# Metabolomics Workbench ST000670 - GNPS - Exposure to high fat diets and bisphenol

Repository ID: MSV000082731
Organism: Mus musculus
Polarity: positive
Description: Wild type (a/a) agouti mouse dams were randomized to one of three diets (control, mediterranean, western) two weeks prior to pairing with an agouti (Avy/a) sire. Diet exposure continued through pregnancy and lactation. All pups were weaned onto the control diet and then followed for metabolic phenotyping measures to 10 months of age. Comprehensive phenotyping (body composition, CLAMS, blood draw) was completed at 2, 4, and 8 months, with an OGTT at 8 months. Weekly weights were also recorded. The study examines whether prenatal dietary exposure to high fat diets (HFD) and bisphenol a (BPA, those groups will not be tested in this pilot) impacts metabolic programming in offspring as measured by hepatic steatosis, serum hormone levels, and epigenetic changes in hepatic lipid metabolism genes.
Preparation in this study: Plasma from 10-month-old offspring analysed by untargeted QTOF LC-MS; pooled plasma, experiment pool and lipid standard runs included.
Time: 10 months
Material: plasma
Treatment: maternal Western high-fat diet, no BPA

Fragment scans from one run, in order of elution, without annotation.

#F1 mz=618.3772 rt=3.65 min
88.113(15%)
228.271(8%)
332.290(59%)
500.150(13%)
545.147(9%)
558.168(11%)
559.170(100%)
573.310(8%)
601.372(6%)
618.378(71%)

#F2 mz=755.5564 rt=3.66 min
337.251(10%)
462.267(30%)
480.278(100%)
498.288(54%)
559.169(19%)
618.183(98%)
618.365(12%)
678.241(9%)
738.536(29%)
755.555(38%)

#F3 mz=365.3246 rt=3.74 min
165.070(3%)
180.073(3%)
199.073(2%)
281.192(2%)
298.312(57%)
323.179(5%)
341.091(14%)
341.305(18%)
341.328(2%)
365.322(100%)

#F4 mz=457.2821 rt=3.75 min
341.232(17%)
345.159(12%)
355.248(8%)
359.242(19%)
381.297(100%)
397.289(20%)
401.224(28%)
415.303(13%)
423.344(74%)
457.282(52%)

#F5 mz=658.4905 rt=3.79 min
177.090(48%)
413.265(43%)
459.260(6%)
467.140(7%)
523.196(9%)
579.263(14%)
617.180(21%)
635.169(4%)
635.327(55%)
658.487(100%)

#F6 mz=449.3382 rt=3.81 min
59.062(100%)
149.022(71%)
167.033(16%)
279.158(9%)
383.327(9%)
391.281(71%)
391.309(6%)
401.342(36%)
436.340(73%)
449.337(29%)

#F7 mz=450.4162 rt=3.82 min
59.063(100%)
60.064(14%)
60.083(18%)
149.022(13%)
347.313(65%)
391.284(81%)
401.344(43%)
433.380(16%)
436.342(52%)
450.415(21%)

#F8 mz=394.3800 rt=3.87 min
59.062(56%)
149.023(6%)
150.026(5%)
151.028(5%)
319.301(4%)
336.327(8%)
341.092(9%)
358.307(100%)
377.322(4%)
394.377(17%)

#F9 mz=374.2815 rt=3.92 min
59.064(1%)
88.113(1%)
247.238(1%)
339.288(1%)
357.118(1%)
357.179(1%)
357.297(4%)
374.282(100%)

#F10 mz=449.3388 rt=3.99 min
59.062(100%)
149.023(29%)
167.034(6%)
191.072(2%)
279.158(6%)
391.284(50%)
413.266(23%)
436.339(61%)
449.337(47%)

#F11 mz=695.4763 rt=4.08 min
219.173(100%)
327.199(6%)
351.329(8%)
430.386(23%)
439.340(7%)
526.376(22%)
526.442(19%)
580.535(25%)
678.449(20%)
695.473(43%)

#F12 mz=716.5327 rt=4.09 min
177.090(26%)
219.174(41%)
326.340(13%)
413.268(7%)
580.537(27%)
616.171(11%)
678.461(10%)
695.349(18%)
695.468(31%)
716.531(100%)

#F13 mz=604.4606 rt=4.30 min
184.073(15%)
334.239(2%)
562.424(11%)
580.433(100%)
586.450(6%)
604.459(7%)

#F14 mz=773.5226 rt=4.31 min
617.171(2%)
750.445(24%)
766.418(100%)
773.521(88%)

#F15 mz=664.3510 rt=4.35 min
177.090(5%)
569.354(20%)
606.447(10%)
619.293(8%)
628.446(100%)
664.349(37%)

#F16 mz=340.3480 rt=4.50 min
135.117(3%)
163.147(2%)
303.304(10%)
321.314(19%)
323.320(5%)
338.341(100%)
338.375(2%)
340.349(30%)

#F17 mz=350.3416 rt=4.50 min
86.094(3%)
154.120(3%)
269.270(3%)
303.302(14%)
305.316(3%)
321.316(19%)
323.324(14%)
338.342(100%)
340.348(62%)
350.341(45%)

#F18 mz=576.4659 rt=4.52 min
334.240(26%)
352.251(49%)
360.322(31%)
383.402(12%)
443.350(30%)
461.362(27%)
541.460(11%)
558.452(15%)
559.473(37%)
576.465(100%)

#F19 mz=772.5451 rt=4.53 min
149.132(2%)
184.072(13%)
303.304(14%)
321.315(25%)
338.341(100%)
616.178(7%)
675.677(12%)
772.547(70%)

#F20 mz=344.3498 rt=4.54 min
304.308(10%)
321.314(2%)
322.318(15%)
327.077(5%)
339.345(89%)
344.350(100%)

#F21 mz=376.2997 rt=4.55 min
135.116(2%)
149.134(2%)
303.304(15%)
321.316(19%)
338.341(100%)
376.301(4%)

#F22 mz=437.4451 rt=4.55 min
100.113(18%)
149.022(32%)
321.318(19%)
338.342(100%)
376.295(17%)
392.286(27%)
394.309(13%)
395.300(38%)
396.265(13%)
396.395(35%)

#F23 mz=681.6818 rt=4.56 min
184.073(3%)
344.350(100%)
673.528(12%)
681.684(25%)

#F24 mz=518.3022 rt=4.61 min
198.988(16%)
338.336(10%)
360.325(100%)
361.190(27%)
417.155(19%)
417.255(25%)
439.431(7%)
458.292(8%)
473.316(34%)
476.304(8%)

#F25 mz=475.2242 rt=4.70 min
147.020(6%)
147.117(3%)
165.031(6%)
166.034(3%)
362.101(4%)
363.103(6%)
417.160(7%)
418.163(28%)
419.165(100%)
475.228(56%)

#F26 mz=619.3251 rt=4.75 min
223.052(24%)
241.065(6%)
271.205(4%)
279.116(13%)
335.175(8%)
397.059(7%)
453.123(28%)
509.184(100%)
565.246(85%)
565.441(4%)

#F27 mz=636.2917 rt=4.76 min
453.119(4%)
455.130(7%)
509.186(9%)
511.192(12%)
512.194(19%)
565.248(7%)
567.252(6%)
568.259(12%)
607.482(4%)
624.318(100%)

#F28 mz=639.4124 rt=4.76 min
335.178(11%)
336.181(13%)
453.122(11%)
454.126(15%)
509.185(26%)
510.188(44%)
565.248(14%)
566.250(54%)
621.310(11%)
622.311(100%)

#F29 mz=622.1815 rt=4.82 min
223.052(18%)
279.114(14%)
335.177(11%)
336.180(14%)
453.122(16%)
454.126(24%)
509.185(37%)
510.189(100%)
565.247(13%)
566.252(74%)

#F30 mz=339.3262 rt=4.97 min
69.073(18%)
114.960(11%)
237.028(8%)
237.060(16%)
339.330(100%)

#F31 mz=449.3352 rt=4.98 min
59.062(100%)
263.200(8%)
391.281(35%)
399.360(8%)
403.363(14%)
413.264(46%)
436.343(32%)
445.334(7%)
445.367(43%)
449.342(43%)

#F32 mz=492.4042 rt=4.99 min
102.128(29%)
307.111(5%)
325.309(27%)
391.285(6%)
419.244(7%)
458.421(56%)
475.304(9%)
478.392(32%)
485.359(100%)
492.401(9%)

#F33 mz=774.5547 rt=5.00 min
184.073(11%)
498.146(3%)
557.166(15%)
590.479(3%)
616.178(100%)
616.437(2%)
676.233(7%)
774.563(49%)

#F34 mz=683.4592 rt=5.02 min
59.062(6%)
494.393(2%)
567.259(3%)
610.276(3%)
622.311(4%)
623.315(18%)
623.433(2%)
641.199(3%)
643.291(10%)
683.464(100%)

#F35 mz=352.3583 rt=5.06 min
149.023(24%)
177.004(5%)
195.016(16%)
195.053(13%)
219.055(21%)
219.081(4%)
237.065(9%)
279.094(62%)
279.157(8%)
352.356(100%)

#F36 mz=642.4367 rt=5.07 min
184.073(35%)
354.374(26%)
590.471(2%)
591.482(4%)
608.389(2%)
608.464(100%)
608.538(3%)
625.412(9%)

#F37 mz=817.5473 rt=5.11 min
184.073(15%)
219.174(24%)
470.227(9%)
632.333(11%)
688.396(33%)
717.548(11%)
744.457(14%)
750.507(63%)
800.524(12%)
817.553(100%)

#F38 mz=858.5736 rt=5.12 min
59.062(5%)
184.072(2%)
673.518(6%)
688.395(3%)
817.532(2%)
822.501(21%)
822.563(3%)
845.576(46%)
845.670(5%)
858.572(100%)

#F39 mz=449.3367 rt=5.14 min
59.062(100%)
59.085(4%)
149.022(56%)
167.033(16%)
279.155(5%)
391.283(58%)
413.266(57%)
419.163(7%)
436.341(72%)
449.332(31%)

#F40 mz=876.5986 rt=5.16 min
313.274(5%)
599.505(100%)
760.585(3%)
859.535(15%)

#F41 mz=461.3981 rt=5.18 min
156.138(5%)
174.147(9%)
177.091(5%)
325.307(19%)
429.373(13%)
458.364(4%)
458.420(100%)
461.398(31%)

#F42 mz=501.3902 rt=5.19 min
165.030(7%)
361.095(16%)
417.158(98%)
429.371(10%)
458.419(38%)
461.398(19%)
483.385(8%)
487.235(42%)
487.372(23%)
501.389(100%)

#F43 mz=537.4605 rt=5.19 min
59.062(17%)
417.160(31%)
429.382(11%)
453.380(8%)
458.420(16%)
461.405(14%)
483.381(24%)
487.238(15%)
501.388(100%)
537.461(22%)

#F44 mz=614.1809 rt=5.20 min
417.153(4%)
501.393(22%)
537.282(4%)
537.346(6%)
537.404(8%)
537.470(13%)
555.170(12%)
555.392(5%)
597.345(5%)
614.183(100%)

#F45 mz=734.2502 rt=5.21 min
184.073(3%)
514.460(28%)
616.177(88%)
638.452(35%)
656.169(7%)
674.229(17%)
676.234(3%)
676.544(4%)
697.526(100%)
734.251(6%)

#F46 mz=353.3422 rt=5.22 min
69.071(72%)
69.089(10%)
84.082(16%)
149.023(100%)
149.038(32%)
185.991(8%)

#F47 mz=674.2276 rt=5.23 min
425.397(4%)
571.372(61%)
590.452(4%)
608.464(54%)
614.182(15%)
616.177(18%)
630.448(100%)
674.233(8%)

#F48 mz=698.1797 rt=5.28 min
512.467(12%)
514.455(8%)
515.464(10%)
521.136(10%)
524.371(35%)
594.170(11%)
638.154(8%)
639.456(21%)
656.168(100%)
698.179(46%)

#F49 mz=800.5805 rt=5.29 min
184.073(60%)
391.283(16%)
615.438(6%)
617.449(4%)
701.559(28%)
741.454(4%)
780.552(19%)
782.561(3%)
798.507(18%)
798.563(100%)

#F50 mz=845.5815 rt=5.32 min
217.158(5%)
219.174(25%)
260.166(3%)
346.177(8%)
564.341(23%)
632.332(10%)
688.393(6%)
782.509(9%)
817.546(22%)
845.578(100%)

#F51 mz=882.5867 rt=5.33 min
800.569(4%)
822.514(4%)
824.580(7%)
845.576(20%)
858.573(100%)
882.589(83%)

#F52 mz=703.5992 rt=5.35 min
125.000(2%)
184.073(100%)
185.076(30%)
186.077(13%)
339.290(2%)
625.516(18%)
685.551(3%)
701.304(2%)

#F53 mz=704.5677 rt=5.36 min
184.072(91%)
185.076(29%)
186.076(19%)
625.516(5%)
685.553(4%)
702.562(4%)
704.566(100%)

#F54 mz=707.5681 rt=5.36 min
184.072(30%)
185.076(11%)
186.075(9%)
524.495(3%)
625.525(5%)
648.498(10%)
702.557(3%)
703.561(84%)
704.564(100%)
707.564(82%)

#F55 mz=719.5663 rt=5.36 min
184.073(27%)
494.487(7%)
524.497(23%)
616.184(7%)
625.514(6%)
648.495(28%)
703.565(81%)
704.564(87%)
707.565(100%)
719.567(44%)

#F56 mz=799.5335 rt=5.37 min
184.072(33%)
219.175(4%)
391.285(5%)
392.283(3%)
680.426(5%)
680.454(4%)
728.520(13%)
739.512(36%)
754.535(100%)
799.528(97%)

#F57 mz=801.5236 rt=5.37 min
184.072(16%)
219.173(8%)
444.219(4%)
503.291(6%)
680.436(4%)
728.515(6%)
739.509(16%)
754.532(37%)
799.524(100%)
801.530(26%)

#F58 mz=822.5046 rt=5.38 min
184.072(13%)
219.176(4%)
739.517(5%)
754.539(16%)
763.480(4%)
799.529(31%)
801.530(18%)
801.575(41%)
801.653(3%)
822.499(100%)

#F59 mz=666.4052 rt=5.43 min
415.180(3%)
621.347(100%)
643.327(20%)
649.339(3%)

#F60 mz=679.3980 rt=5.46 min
59.063(5%)
119.086(3%)
340.358(4%)
385.292(3%)
429.375(4%)
447.347(3%)
478.387(3%)
492.442(5%)
653.439(100%)
670.468(35%)

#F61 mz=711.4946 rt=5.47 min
59.062(4%)
184.073(59%)
528.480(2%)
652.464(3%)
683.554(3%)
701.559(100%)
711.504(53%)

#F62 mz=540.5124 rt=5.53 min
59.063(16%)
413.366(5%)
431.351(16%)
431.378(100%)
467.347(13%)
485.131(10%)
485.297(30%)
485.343(97%)
485.433(11%)
540.507(11%)

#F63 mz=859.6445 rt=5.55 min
184.073(7%)
391.285(5%)
413.266(100%)
469.329(5%)
469.363(16%)
754.538(19%)
798.562(75%)
859.643(41%)

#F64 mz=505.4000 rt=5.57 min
59.062(100%)
203.125(9%)
219.172(3%)
288.230(3%)
400.356(91%)
427.329(4%)
505.405(18%)

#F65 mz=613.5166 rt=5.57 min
327.292(6%)
355.067(5%)
400.358(26%)
505.397(6%)
505.417(17%)
505.444(14%)
534.445(7%)
534.462(10%)
555.157(13%)
613.520(100%)

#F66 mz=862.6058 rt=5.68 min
184.073(12%)
755.540(3%)
804.555(74%)
842.579(100%)
862.607(18%)

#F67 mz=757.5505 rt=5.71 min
184.074(46%)
185.076(3%)
752.520(3%)
754.539(100%)
757.559(71%)

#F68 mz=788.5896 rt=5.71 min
184.073(37%)
185.076(4%)
730.540(56%)
754.537(48%)
757.558(100%)
780.552(4%)
788.598(23%)

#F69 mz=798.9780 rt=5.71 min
184.073(29%)
391.278(2%)
730.535(100%)
754.537(31%)
756.555(2%)
757.557(46%)
780.556(5%)
788.552(4%)
788.597(25%)

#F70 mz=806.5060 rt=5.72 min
184.073(100%)
185.076(17%)
186.077(4%)
803.975(4%)
804.549(4%)

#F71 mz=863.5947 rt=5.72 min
184.073(15%)
669.491(4%)
804.553(6%)
805.560(57%)
806.514(73%)
806.557(100%)
834.607(11%)
852.562(23%)
852.613(8%)
863.604(16%)

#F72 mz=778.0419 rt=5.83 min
146.981(8%)
184.073(62%)
573.486(14%)
595.468(67%)
699.578(9%)
717.590(100%)
719.461(77%)
756.554(15%)
757.556(21%)
758.561(12%)

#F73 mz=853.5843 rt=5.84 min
184.073(58%)
526.328(2%)
669.484(3%)
670.488(20%)
794.480(18%)
830.570(100%)

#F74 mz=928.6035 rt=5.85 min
651.535(28%)
669.479(2%)
670.487(18%)
794.484(16%)
830.564(7%)
853.552(100%)
854.568(4%)
911.564(4%)

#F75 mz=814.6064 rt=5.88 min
184.073(24%)
673.512(2%)
756.555(100%)
780.554(2%)
781.556(2%)
792.553(46%)
806.567(7%)
814.605(24%)

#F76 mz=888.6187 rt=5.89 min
184.073(11%)
341.305(8%)
342.309(4%)
627.534(58%)
628.538(100%)
830.570(94%)

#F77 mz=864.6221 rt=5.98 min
184.073(16%)
806.568(100%)
864.620(17%)

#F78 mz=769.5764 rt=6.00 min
184.073(100%)
185.076(11%)
767.100(3%)

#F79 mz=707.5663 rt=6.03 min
184.073(100%)
185.076(9%)

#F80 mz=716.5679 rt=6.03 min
184.073(32%)
185.077(5%)
264.269(3%)
518.491(3%)
536.507(3%)
698.556(9%)
706.537(16%)
707.541(100%)
716.560(13%)

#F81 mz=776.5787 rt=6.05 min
184.073(31%)
604.540(1%)
744.553(27%)
776.580(100%)

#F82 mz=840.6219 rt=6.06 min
184.073(31%)
782.570(100%)
840.616(24%)

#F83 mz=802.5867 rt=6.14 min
184.073(22%)
782.569(2%)
794.568(100%)
802.594(34%)

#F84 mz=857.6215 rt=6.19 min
184.073(100%)
185.076(7%)
832.585(63%)

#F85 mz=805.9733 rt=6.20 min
86.097(3%)
124.999(9%)
184.072(100%)
184.850(3%)
184.862(5%)
184.959(8%)
185.065(6%)
185.166(5%)
496.338(6%)
803.986(24%)

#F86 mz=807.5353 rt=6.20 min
86.097(3%)
124.999(7%)
184.072(100%)
184.850(3%)
184.863(3%)
184.959(6%)
185.075(28%)
496.338(2%)
497.341(3%)
804.983(19%)

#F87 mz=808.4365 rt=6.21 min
124.999(3%)
184.073(100%)
185.076(32%)
186.077(11%)
805.986(9%)

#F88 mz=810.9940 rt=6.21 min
125.000(3%)
184.073(86%)
185.076(25%)
186.077(13%)
808.575(100%)

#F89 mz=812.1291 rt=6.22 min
184.073(17%)
185.076(7%)
186.077(4%)
782.568(2%)
808.576(13%)
810.583(100%)

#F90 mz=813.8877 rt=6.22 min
184.073(22%)
526.328(6%)
627.534(8%)
782.566(8%)
783.572(4%)
806.564(7%)
807.572(8%)
808.575(20%)
810.586(100%)
811.588(57%)

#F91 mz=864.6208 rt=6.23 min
184.071(19%)
673.520(11%)
806.563(100%)
810.583(59%)
811.595(37%)
812.596(31%)
813.556(14%)
813.600(19%)
814.538(16%)
864.617(33%)

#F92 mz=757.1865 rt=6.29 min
125.000(2%)
184.072(100%)
185.077(4%)

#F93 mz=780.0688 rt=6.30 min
184.073(57%)
185.076(14%)
186.077(8%)
575.503(2%)
597.483(6%)
721.479(9%)
758.568(35%)
759.572(54%)
760.574(28%)
761.578(100%)

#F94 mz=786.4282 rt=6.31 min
125.000(3%)
184.073(100%)
185.076(34%)
186.077(21%)
187.081(3%)
784.575(96%)

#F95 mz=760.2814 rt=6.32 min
86.097(3%)
125.000(6%)
184.073(100%)
185.076(42%)
186.078(18%)
758.143(9%)

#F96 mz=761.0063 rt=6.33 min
124.999(3%)
184.073(100%)
185.076(29%)
186.077(12%)

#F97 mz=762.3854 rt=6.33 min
124.999(3%)
184.073(100%)
185.076(39%)
186.077(32%)
187.080(6%)
760.136(3%)
760.575(63%)

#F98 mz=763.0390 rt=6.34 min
124.997(4%)
184.073(100%)
185.076(51%)
186.077(47%)
187.079(11%)
760.125(3%)
760.578(6%)

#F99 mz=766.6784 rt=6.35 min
184.073(18%)
579.536(10%)
580.537(4%)
581.542(3%)
623.504(29%)
625.510(11%)
758.570(100%)
759.573(2%)
764.521(22%)

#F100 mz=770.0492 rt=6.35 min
184.073(22%)
579.533(14%)
580.538(69%)
581.541(48%)
623.503(4%)
625.509(10%)
753.555(4%)
758.568(100%)
759.573(13%)
766.535(10%)
